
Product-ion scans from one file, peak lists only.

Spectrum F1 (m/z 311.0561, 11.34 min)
197.059 2
237.056 11
247.036 1
253.053 1
265.051 9
267.066 80
268.073 18
281.045 22
282.052 5
283.054 1
307.022 2
311.056 100
